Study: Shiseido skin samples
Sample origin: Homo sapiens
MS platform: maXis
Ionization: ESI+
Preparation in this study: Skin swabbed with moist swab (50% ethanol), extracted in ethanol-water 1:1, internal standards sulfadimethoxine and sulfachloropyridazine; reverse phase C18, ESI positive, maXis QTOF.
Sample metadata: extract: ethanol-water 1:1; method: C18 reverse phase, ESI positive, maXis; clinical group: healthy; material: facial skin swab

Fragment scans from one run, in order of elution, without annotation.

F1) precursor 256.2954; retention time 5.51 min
(89.059 92.0%) (133.070 100.0%) (136.071 76.0%) (202.925 66.0%) (223.052 65.0%) (238.987 89.0%) (239.234 96.0%)

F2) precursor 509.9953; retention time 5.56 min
(103.074 100.0%) (117.092 34.9%) (133.085 71.0%) (169.091 29.0%) (177.109 23.4%) (178.123 24.8%) (347.200 26.9%) (451.484 24.6%) (498.500 36.5%) (507.496 81.9%)

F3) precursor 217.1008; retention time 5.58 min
(150.074 7.7%) (155.089 3.1%) (178.927 10.0%) (190.095 8.3%) (192.976 7.9%) (205.120 9.7%) (215.121 4.7%) (217.103 100.0%)

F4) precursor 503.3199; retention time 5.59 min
(117.091 93.3%) (133.089 100.0%) (147.101 67.8%) (256.882 78.2%) (322.881 46.0%) (389.874 43.5%) (418.855 51.5%) (427.277 46.9%) (479.034 46.0%) (503.319 67.8%)

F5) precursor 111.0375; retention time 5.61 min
(88.020 96.1%) (92.940 34.0%) (97.027 100.0%) (100.032 34.0%)

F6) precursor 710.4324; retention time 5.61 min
(103.073 15.2%) (117.090 11.1%) (133.086 14.3%) (147.098 8.4%) (161.113 6.8%) (425.208 5.7%) (707.969 9.8%) (708.451 7.5%) (708.474 7.9%) (710.439 100.0%)

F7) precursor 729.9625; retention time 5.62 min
(105.070 50.5%) (117.093 100.0%) (306.144 55.0%) (307.197 51.5%) (407.169 51.5%) (462.785 53.0%) (490.305 52.5%) (498.291 52.0%) (595.429 51.5%) (597.188 54.5%)

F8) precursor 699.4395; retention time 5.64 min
(89.060 60.4%) (103.077 100.0%) (133.084 82.3%) (135.089 38.3%) (163.097 48.0%) (177.112 37.3%) (216.139 37.3%) (249.165 37.0%) (361.241 43.3%) (666.350 53.0%)

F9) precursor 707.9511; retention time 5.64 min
(117.088 53.9%) (129.090 77.1%) (177.109 55.3%) (199.171 50.7%) (213.186 49.3%) (228.177 52.1%) (559.603 52.5%) (583.263 52.5%) (668.567 50.2%) (707.954 100.0%)

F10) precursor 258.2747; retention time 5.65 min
(167.141 17.4%) (194.894 34.9%) (240.263 83.8%) (241.277 28.3%) (256.298 100.0%)

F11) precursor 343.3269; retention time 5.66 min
(194.951 39.4%) (234.153 32.8%) (282.277 100.0%) (283.283 61.8%) (293.176 25.4%) (308.695 28.7%) (326.302 46.5%) (327.312 26.9%) (341.159 26.3%) (343.326 73.1%)

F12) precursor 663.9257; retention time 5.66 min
(103.075 73.6%) (117.089 100.0%) (133.083 50.8%) (147.101 30.9%) (177.112 32.3%) (255.146 34.7%) (301.055 31.2%) (320.878 30.9%) (383.047 33.2%) (597.093 33.8%)

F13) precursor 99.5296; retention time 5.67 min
(79.019 88.5%) (87.004 30.2%) (88.022 100.0%) (97.025 28.4%)

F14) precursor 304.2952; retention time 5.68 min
(91.055 53.7%) (207.048 11.5%) (212.237 100.0%) (213.241 14.0%) (234.144 11.3%) (254.122 14.9%) (258.037 14.0%) (266.282 11.8%)

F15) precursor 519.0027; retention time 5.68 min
(89.058 15.1%) (184.072 39.5%) (247.934 16.6%) (464.207 14.6%) (473.799 14.4%) (498.503 18.7%) (500.868 16.7%) (507.497 100.0%) (517.384 19.4%) (519.005 15.3%)

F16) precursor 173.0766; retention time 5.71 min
(167.018 2.4%) (171.032 10.3%) (173.077 100.0%)

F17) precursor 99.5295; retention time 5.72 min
(79.019 29.6%) (88.022 32.2%) (88.069 7.9%) (91.028 34.9%) (96.995 10.5%) (97.029 100.0%)

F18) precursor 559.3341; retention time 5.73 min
(129.124 15.6%) (173.111 19.0%) (337.190 14.1%) (349.184 25.7%) (391.187 19.7%) (556.026 16.1%) (557.317 29.1%) (557.364 17.0%) (557.666 36.5%) (559.340 100.0%)

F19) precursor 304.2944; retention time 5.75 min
(132.953 62.6%) (211.063 58.6%) (213.247 80.8%) (216.887 86.8%) (245.929 18.2%) (260.905 97.0%) (262.982 100.0%) (285.909 92.9%) (286.149 56.6%) (302.176 70.7%)

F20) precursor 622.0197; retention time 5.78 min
(89.057 91.6%) (103.074 73.3%) (117.093 83.2%) (131.070 75.6%) (131.105 87.1%) (173.117 87.8%) (314.838 86.3%) (409.726 79.4%) (458.096 100.0%) (620.418 93.1%)

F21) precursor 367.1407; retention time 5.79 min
(225.153 25.7%) (241.148 25.5%) (243.165 21.8%) (261.171 20.0%) (279.189 24.8%) (287.187 92.1%) (288.194 48.6%) (305.200 100.0%) (323.207 32.4%) (349.134 68.0%)

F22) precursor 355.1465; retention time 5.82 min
(125.134 6.0%) (142.937 9.3%) (153.063 5.2%) (161.033 4.2%) (172.943 5.8%) (175.132 3.8%) (241.103 6.1%) (296.297 21.9%) (319.129 4.3%) (355.151 100.0%)

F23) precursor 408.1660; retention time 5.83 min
(101.077 25.2%) (273.841 18.2%) (287.186 33.3%) (303.162 61.8%) (305.201 45.9%) (367.144 100.0%) (368.142 20.6%) (385.152 84.6%) (391.184 19.5%) (406.169 20.3%)

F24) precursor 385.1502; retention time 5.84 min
(223.129 9.9%) (259.156 15.3%) (261.174 24.0%) (287.189 75.3%) (305.195 26.3%) (305.221 11.5%) (323.214 9.1%) (349.138 24.9%) (367.146 100.0%) (368.154 19.9%)

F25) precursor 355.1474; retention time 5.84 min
(136.919 4.6%) (142.953 4.0%) (151.112 5.6%) (172.947 6.7%) (221.221 3.8%) (249.254 4.5%) (267.262 3.9%) (296.292 63.7%) (353.316 4.2%) (355.152 100.0%)

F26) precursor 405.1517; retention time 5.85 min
(191.097 27.9%) (303.171 91.0%) (305.164 27.2%) (331.084 31.6%) (367.148 99.3%) (369.137 37.9%) (385.158 100.0%) (387.150 39.5%) (397.420 30.9%) (405.154 53.2%)

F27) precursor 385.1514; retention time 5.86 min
(241.146 8.6%) (269.178 12.0%) (287.187 20.2%) (288.191 8.7%) (303.155 7.3%) (305.194 11.6%) (349.139 15.0%) (367.146 99.6%) (368.152 11.4%) (385.157 100.0%)

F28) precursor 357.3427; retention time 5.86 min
(99.063 2.8%) (161.051 2.8%) (239.235 2.9%) (296.294 100.0%) (297.300 22.2%) (330.379 3.3%) (344.713 3.4%) (355.150 14.8%) (355.287 4.5%) (357.347 81.5%)

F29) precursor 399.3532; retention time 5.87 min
(102.090 3.8%) (292.004 3.6%) (296.296 100.0%) (297.301 24.5%) (298.310 3.9%) (369.365 4.2%) (376.176 6.0%) (387.142 4.9%) (389.987 3.9%) (399.357 20.8%)

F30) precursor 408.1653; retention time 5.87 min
(95.047 12.1%) (288.212 13.4%) (302.136 10.2%) (320.896 13.2%) (351.137 10.9%) (351.190 10.9%) (367.148 100.0%) (372.851 12.2%) (385.161 75.6%) (406.157 12.5%)

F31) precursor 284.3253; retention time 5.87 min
(137.090 100.0%) (189.070 72.7%) (209.080 35.3%) (225.885 78.8%) (226.938 28.3%) (245.108 46.5%) (245.833 19.2%) (248.974 53.5%) (253.915 71.7%) (266.902 65.7%)

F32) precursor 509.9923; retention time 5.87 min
(97.066 37.7%) (104.081 32.8%) (117.091 74.7%) (133.094 37.4%) (167.115 32.8%) (373.223 35.5%) (489.330 33.6%) (498.496 75.5%) (507.492 100.0%) (508.483 35.1%)

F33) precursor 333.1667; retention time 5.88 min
(149.057 9.1%) (253.214 100.0%) (253.246 16.4%) (254.219 16.3%) (254.250 9.3%) (254.904 11.2%) (311.114 8.3%) (313.216 8.5%) (315.000 10.3%) (331.182 8.1%)

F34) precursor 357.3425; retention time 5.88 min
(96.088 1.9%) (237.199 2.1%) (283.118 1.7%) (296.294 83.8%) (297.296 19.9%) (338.875 3.1%) (355.151 8.2%) (357.347 100.0%)

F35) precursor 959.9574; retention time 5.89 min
(173.096 19.5%) (344.063 16.8%) (355.147 23.0%) (651.678 20.9%) (677.345 22.1%) (738.403 21.3%) (833.009 18.8%) (875.159 18.6%) (894.938 17.6%) (957.621 100.0%)

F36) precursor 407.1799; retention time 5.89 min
(112.116 14.0%) (288.834 21.0%) (295.019 15.7%) (310.903 17.4%) (311.769 16.9%) (383.866 14.9%) (385.171 20.6%) (387.165 17.4%) (405.173 22.4%) (407.185 100.0%)

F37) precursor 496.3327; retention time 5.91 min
(104.105 7.2%) (184.074 14.3%) (245.138 2.8%) (270.914 4.0%) (333.344 2.3%) (448.442 3.4%) (465.839 2.3%) (478.331 4.1%) (480.332 2.3%) (496.339 100.0%)

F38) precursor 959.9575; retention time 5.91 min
(173.096 20.4%) (496.378 14.5%) (590.208 24.6%) (674.205 16.0%) (733.314 18.9%) (811.829 16.4%) (861.878 18.6%) (957.656 46.3%) (957.936 24.1%) (959.967 100.0%)

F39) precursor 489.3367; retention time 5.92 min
(103.073 32.3%) (117.088 51.7%) (189.044 23.3%) (227.203 24.4%) (283.214 28.1%) (292.180 24.1%) (369.116 32.1%) (438.834 24.7%) (448.994 25.2%) (489.342 100.0%)

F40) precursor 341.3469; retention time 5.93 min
(83.047 5.6%) (101.072 4.5%) (157.015 4.7%) (163.073 10.3%) (296.293 100.0%) (297.299 20.1%) (298.288 5.4%) (312.375 4.5%) (325.253 5.2%) (339.270 10.1%)

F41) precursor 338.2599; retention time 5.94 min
(233.873 6.0%) (236.873 8.3%) (261.929 6.5%) (265.932 7.8%) (269.016 6.7%) (295.978 8.1%) (296.291 22.3%) (302.940 6.0%) (315.182 8.3%) (338.264 100.0%)

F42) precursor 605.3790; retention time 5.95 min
(103.073 19.5%) (117.091 16.1%) (133.085 24.9%) (175.128 18.8%) (309.277 27.7%) (329.193 15.4%) (413.840 12.5%) (460.314 19.5%) (495.273 14.9%) (605.387 100.0%)

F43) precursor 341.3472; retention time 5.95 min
(133.086 2.0%) (209.084 2.0%) (242.158 2.4%) (281.215 1.9%) (296.295 46.1%) (297.289 6.3%) (298.274 1.9%) (308.913 3.3%) (339.252 2.1%) (341.350 100.0%)

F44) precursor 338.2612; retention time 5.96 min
(193.059 60.2%) (222.018 74.2%) (272.887 79.5%) (279.148 68.8%) (285.144 100.0%) (290.898 97.8%) (298.915 68.8%) (327.704 31.2%) (327.794 52.7%) (327.881 44.1%)

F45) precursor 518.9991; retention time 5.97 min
(227.052 24.1%) (283.185 21.1%) (284.849 21.1%) (453.964 20.4%) (456.307 24.1%) (466.012 22.4%) (489.545 22.8%) (498.488 37.3%) (507.496 34.2%) (517.337 100.0%)

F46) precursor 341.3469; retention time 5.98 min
(206.058 2.2%) (231.054 2.4%) (295.369 2.3%) (296.295 48.2%) (297.296 8.4%) (303.376 2.8%) (316.918 3.2%) (321.055 3.4%) (321.152 2.6%) (341.352 100.0%)

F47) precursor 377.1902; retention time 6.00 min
(188.150 5.6%) (231.117 4.1%) (265.250 4.0%) (269.155 3.1%) (272.141 3.6%) (297.239 100.0%) (297.293 5.0%) (298.243 15.1%) (311.171 4.3%) (333.292 4.7%)

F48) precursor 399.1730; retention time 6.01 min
(83.052 44.6%) (142.938 62.2%) (233.193 41.6%) (292.905 51.1%) (296.292 100.0%) (298.291 36.5%) (332.862 41.6%) (353.362 38.2%) (393.169 42.9%) (397.287 64.8%)

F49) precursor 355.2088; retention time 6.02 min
(85.104 2.8%) (89.058 6.2%) (107.070 100.0%) (107.095 3.7%) (108.072 4.4%) (127.145 2.4%) (187.024 14.0%) (205.037 2.7%) (275.259 18.9%) (355.209 4.3%)

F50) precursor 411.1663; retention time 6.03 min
(243.161 32.7%) (259.159 26.3%) (261.174 32.1%) (269.178 19.3%) (287.187 31.1%) (305.197 26.9%) (331.214 100.0%) (332.219 17.6%) (349.226 28.7%) (393.163 55.3%)

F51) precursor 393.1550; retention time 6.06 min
(163.045 39.3%) (243.091 40.5%) (251.079 41.3%) (297.236 100.0%) (303.908 50.4%) (313.203 72.3%) (317.854 43.8%) (331.196 41.3%) (331.222 40.9%) (349.229 66.6%)

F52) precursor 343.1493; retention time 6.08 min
(105.033 16.6%) (106.036 6.6%) (163.075 100.0%) (168.061 6.8%) (215.200 9.7%) (296.295 45.0%) (297.296 13.7%) (327.192 7.0%) (329.905 12.3%) (341.349 59.6%)

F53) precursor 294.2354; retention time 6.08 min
(149.025 13.8%) (158.959 5.4%) (182.070 12.9%) (230.932 17.5%) (236.033 19.8%) (250.118 7.9%) (256.907 9.1%) (275.268 11.6%) (276.103 2.0%) (294.239 100.0%)

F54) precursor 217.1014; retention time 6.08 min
(157.083 12.3%) (174.950 10.1%) (197.081 12.7%) (203.131 11.7%) (213.074 8.1%) (217.103 100.0%)

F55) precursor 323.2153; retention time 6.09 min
(137.054 7.7%) (153.091 9.3%) (212.921 11.0%) (226.064 5.3%) (282.343 5.2%) (306.046 6.8%) (317.996 6.4%) (321.212 6.1%) (321.239 7.3%) (323.219 100.0%)

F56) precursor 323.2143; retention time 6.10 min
(202.074 28.9%) (251.083 46.0%) (270.960 30.5%) (277.092 100.0%) (291.284 9.6%) (295.100 40.7%) (321.238 96.9%)

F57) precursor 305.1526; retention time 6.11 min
(183.119 6.4%) (216.103 11.9%) (222.872 12.0%) (230.880 12.5%) (268.878 7.0%) (282.185 5.5%) (288.975 9.7%) (289.183 9.4%) (305.154 100.0%)

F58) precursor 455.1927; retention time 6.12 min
(223.133 11.7%) (243.164 14.7%) (259.157 7.4%) (261.181 8.8%) (279.188 9.1%) (287.195 10.9%) (357.226 13.5%) (375.242 55.7%) (437.189 100.0%) (438.194 13.0%)

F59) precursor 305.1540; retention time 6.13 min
(157.101 6.6%) (213.079 6.0%) (241.153 2.7%) (282.104 9.4%) (303.169 10.1%) (303.277 5.7%) (305.154 100.0%)

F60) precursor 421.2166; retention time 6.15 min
(282.163 2.6%) (341.267 100.0%) (342.268 22.2%) (343.271 7.2%) (343.306 3.1%) (371.066 3.6%) (401.169 2.6%) (419.183 9.7%) (419.485 2.6%) (421.220 12.9%)

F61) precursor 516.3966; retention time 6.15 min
(133.083 90.1%) (229.078 64.5%) (254.134 64.5%) (297.832 61.2%) (354.184 73.0%) (418.144 63.8%) (436.847 100.0%) (456.382 88.8%) (458.376 63.2%) (507.510 62.5%)

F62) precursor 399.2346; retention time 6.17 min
(133.085 22.0%) (151.097 39.7%) (154.110 5.9%) (241.951 5.2%) (284.899 5.5%) (319.282 100.0%) (320.287 12.0%) (321.290 8.5%) (359.874 6.4%) (399.229 4.8%)

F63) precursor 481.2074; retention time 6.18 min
(223.139 8.5%) (261.170 5.6%) (279.183 5.7%) (287.186 10.6%) (331.220 11.6%) (375.240 16.0%) (401.254 14.0%) (419.264 25.7%) (420.271 7.4%) (481.214 100.0%)

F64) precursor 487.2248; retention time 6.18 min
(227.109 4.7%) (311.979 3.8%) (367.271 5.4%) (368.285 4.7%) (370.320 3.9%) (372.267 4.6%) (380.933 4.2%) (400.716 5.1%) (407.272 7.9%) (487.229 100.0%)

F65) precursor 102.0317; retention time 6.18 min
(84.964 37.2%) (88.024 42.8%) (99.529 100.0%)

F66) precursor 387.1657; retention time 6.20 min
(113.967 14.5%) (136.925 16.8%) (172.946 17.6%) (190.955 24.7%) (208.955 12.6%) (351.153 33.3%) (369.162 88.5%) (370.158 23.8%) (371.167 14.3%) (387.170 100.0%)

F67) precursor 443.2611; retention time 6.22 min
(111.119 6.3%) (177.111 15.8%) (195.119 11.5%) (196.132 6.1%) (241.141 7.1%) (308.300 6.0%) (363.307 100.0%) (364.311 20.3%) (369.140 6.9%) (419.176 6.9%)

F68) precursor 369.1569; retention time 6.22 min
(154.929 18.7%) (172.942 35.9%) (190.953 62.4%) (207.046 9.3%) (208.964 53.2%) (228.900 9.2%) (287.187 9.9%) (327.199 9.8%) (351.138 10.9%) (369.159 100.0%)

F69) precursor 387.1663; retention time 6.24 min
(154.935 11.5%) (172.948 12.3%) (190.953 12.5%) (208.964 16.9%) (333.137 13.8%) (351.153 18.4%) (360.366 11.8%) (369.161 100.0%) (370.163 24.1%) (387.169 88.0%)

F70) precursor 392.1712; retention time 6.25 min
(190.954 100.0%) (208.966 60.3%) (221.923 90.4%) (247.923 69.2%) (332.304 52.7%) (336.169 54.8%) (345.033 57.5%) (369.164 91.8%) (387.176 84.2%) (387.225 57.5%)

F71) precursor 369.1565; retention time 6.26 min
(154.928 56.5%) (177.117 27.7%) (208.964 46.1%) (245.068 21.0%) (251.901 27.7%) (283.264 20.3%) (290.895 23.6%) (299.886 26.0%) (331.213 27.7%) (369.160 100.0%)

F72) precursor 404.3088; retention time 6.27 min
(127.112 27.5%) (227.063 29.4%) (254.177 26.0%) (266.171 34.6%) (268.185 29.2%) (280.192 25.5%) (282.211 28.5%) (369.160 55.7%) (387.176 52.0%) (404.313 100.0%)

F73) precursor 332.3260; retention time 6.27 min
(91.052 10.3%) (176.895 5.7%) (183.184 4.5%) (203.017 5.1%) (240.267 22.9%) (293.169 4.2%) (295.030 7.4%) (312.897 4.2%) (316.182 4.2%) (332.329 100.0%)

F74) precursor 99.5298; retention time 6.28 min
(88.025 25.8%) (88.038 10.8%) (88.461 16.1%) (90.530 21.6%) (97.029 100.0%) (99.530 56.5%)

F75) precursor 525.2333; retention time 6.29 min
(251.077 5.9%) (261.173 4.5%) (279.184 3.7%) (305.197 3.7%) (357.237 3.6%) (375.236 3.8%) (419.266 4.6%) (445.284 16.5%) (446.285 3.7%) (525.239 100.0%)

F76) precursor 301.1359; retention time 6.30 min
(132.008 88.8%) (162.051 86.6%) (218.890 45.0%) (221.917 100.0%) (283.181 39.3%) (283.899 89.9%) (298.933 93.3%)

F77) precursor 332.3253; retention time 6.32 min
(91.053 8.3%) (127.078 5.6%) (240.268 22.4%) (243.895 8.4%) (272.118 5.1%) (293.244 6.9%) (296.887 6.2%) (298.917 7.0%) (303.993 8.0%) (332.329 100.0%)

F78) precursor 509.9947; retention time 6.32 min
(133.087 4.8%) (177.111 5.4%) (196.084 4.7%) (227.200 16.6%) (429.319 100.0%) (430.323 17.4%) (431.316 5.0%) (456.201 4.9%) (498.495 8.0%) (507.496 16.3%)

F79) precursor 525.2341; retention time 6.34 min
(89.059 9.9%) (227.196 10.6%) (233.067 8.8%) (243.162 11.2%) (261.187 8.9%) (331.221 8.8%) (401.249 9.2%) (445.282 15.9%) (504.970 10.4%) (525.240 100.0%)

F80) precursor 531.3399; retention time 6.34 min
(177.113 21.6%) (281.919 20.3%) (411.306 35.0%) (451.359 77.8%) (452.373 17.9%) (503.084 18.4%) (504.317 20.2%) (507.501 18.6%) (529.316 26.2%) (531.346 100.0%)

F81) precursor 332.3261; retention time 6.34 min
(92.057 6.2%) (223.066 7.5%) (227.200 6.1%) (240.268 24.6%) (241.276 4.6%) (266.902 8.5%) (271.106 3.3%) (287.245 7.3%) (296.195 7.8%) (332.329 100.0%)

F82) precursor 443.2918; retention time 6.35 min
(241.986 22.7%) (347.850 23.7%) (380.900 24.2%) (382.281 32.8%) (384.132 21.5%) (384.163 20.7%) (400.154 30.8%) (414.029 24.7%) (433.465 21.2%) (443.295 100.0%)

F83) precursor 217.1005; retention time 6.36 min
(83.058 9.0%) (153.940 12.0%) (160.088 8.0%) (167.021 8.5%) (178.955 9.4%) (179.097 1.7%) (217.103 100.0%)

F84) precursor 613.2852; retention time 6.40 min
(133.086 10.3%) (177.108 10.1%) (190.045 7.5%) (233.064 12.5%) (281.254 8.9%) (350.402 7.3%) (445.279 7.2%) (533.336 9.0%) (611.739 7.9%) (613.289 100.0%)

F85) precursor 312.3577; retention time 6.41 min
(195.115 71.4%) (239.142 77.6%) (239.900 63.3%) (259.094 97.9%) (275.075 82.7%) (286.882 82.7%) (289.080 100.0%) (290.901 82.7%) (292.193 79.6%) (310.339 36.7%)

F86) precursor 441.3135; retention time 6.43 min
(133.083 15.9%) (211.142 19.6%) (240.112 18.7%) (315.203 15.7%) (322.867 16.4%) (381.346 17.7%) (406.193 22.6%) (416.171 17.3%) (417.253 18.7%) (441.314 100.0%)

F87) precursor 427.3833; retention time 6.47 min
(81.069 2.8%) (273.171 3.4%) (324.324 100.0%) (325.327 25.3%) (371.990 3.3%) (376.880 3.8%) (380.252 4.1%) (407.185 5.0%) (425.181 4.6%) (427.389 38.9%)

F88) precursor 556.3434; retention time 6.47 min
(89.058 6.9%) (133.084 9.8%) (394.906 5.1%) (421.232 5.0%) (519.366 4.8%) (545.839 4.8%) (553.362 5.5%) (553.859 7.0%) (554.360 5.4%) (556.349 100.0%)

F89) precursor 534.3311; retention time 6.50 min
(253.225 19.2%) (276.153 11.1%) (333.181 10.5%) (523.486 15.5%) (531.333 19.9%) (531.380 35.3%) (531.835 16.8%) (532.323 11.0%) (532.362 11.7%) (534.335 100.0%)

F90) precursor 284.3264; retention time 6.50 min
(186.907 7.3%) (200.919 6.3%) (260.918 3.6%) (265.150 2.9%) (265.212 3.1%) (266.912 5.2%) (266.949 6.8%) (267.145 4.5%) (284.329 100.0%)

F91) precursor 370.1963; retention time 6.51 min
(121.027 13.1%) (149.023 100.0%) (150.022 20.7%) (167.035 26.1%) (268.094 18.6%) (323.170 13.9%) (324.321 13.4%) (360.188 22.2%) (368.304 15.4%) (368.394 16.5%)

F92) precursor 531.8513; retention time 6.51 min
(85.101 67.1%) (133.090 65.1%) (262.918 65.1%) (283.169 77.0%) (320.129 63.2%) (366.855 74.3%) (377.364 75.0%) (395.750 63.8%) (528.976 100.0%) (529.365 79.0%)

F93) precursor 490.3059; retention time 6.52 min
(133.084 22.3%) (177.115 15.9%) (255.230 15.8%) (338.893 15.2%) (479.830 13.1%) (487.362 15.8%) (487.798 19.0%) (488.314 31.1%) (488.359 13.0%) (490.308 100.0%)

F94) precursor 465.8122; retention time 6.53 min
(85.102 67.0%) (133.084 66.5%) (166.087 73.9%) (188.103 49.1%) (233.067 71.3%) (257.253 75.7%) (283.185 53.9%) (293.137 50.9%) (457.310 100.0%) (464.273 57.4%)

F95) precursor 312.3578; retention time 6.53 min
(217.070 4.1%) (253.037 3.8%) (253.145 2.6%) (262.062 3.7%) (271.019 2.7%) (301.172 1.2%) (310.347 16.7%) (312.362 100.0%)

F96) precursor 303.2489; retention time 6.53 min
(109.101 13.3%) (193.194 16.7%) (211.203 100.0%) (212.207 30.3%) (213.204 15.8%) (285.242 75.8%) (286.244 40.1%) (287.259 17.5%) (301.052 13.8%) (301.175 31.8%)

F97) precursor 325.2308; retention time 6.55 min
(186.216 47.3%) (221.128 19.4%) (250.242 21.3%) (258.861 21.0%) (265.901 24.8%) (277.102 25.1%) (283.179 44.8%) (285.173 22.6%) (301.175 25.1%) (325.235 100.0%)

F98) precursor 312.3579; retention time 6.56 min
(135.044 3.0%) (148.078 3.9%) (263.889 3.4%) (293.246 3.0%) (295.200 1.7%) (299.716 3.4%) (301.874 2.6%) (310.367 2.9%) (312.362 100.0%)

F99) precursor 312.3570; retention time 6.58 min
(133.100 4.5%) (149.114 6.0%) (167.933 8.2%) (183.077 6.3%) (193.027 5.6%) (225.146 3.8%) (233.068 6.4%) (265.882 4.4%) (310.344 18.0%) (312.361 100.0%)

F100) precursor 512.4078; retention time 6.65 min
(133.089 11.2%) (177.110 7.6%) (255.231 8.2%) (257.247 11.4%) (301.272 9.7%) (327.201 8.8%) (495.388 100.0%) (496.394 20.2%) (497.382 8.4%) (512.414 88.9%)
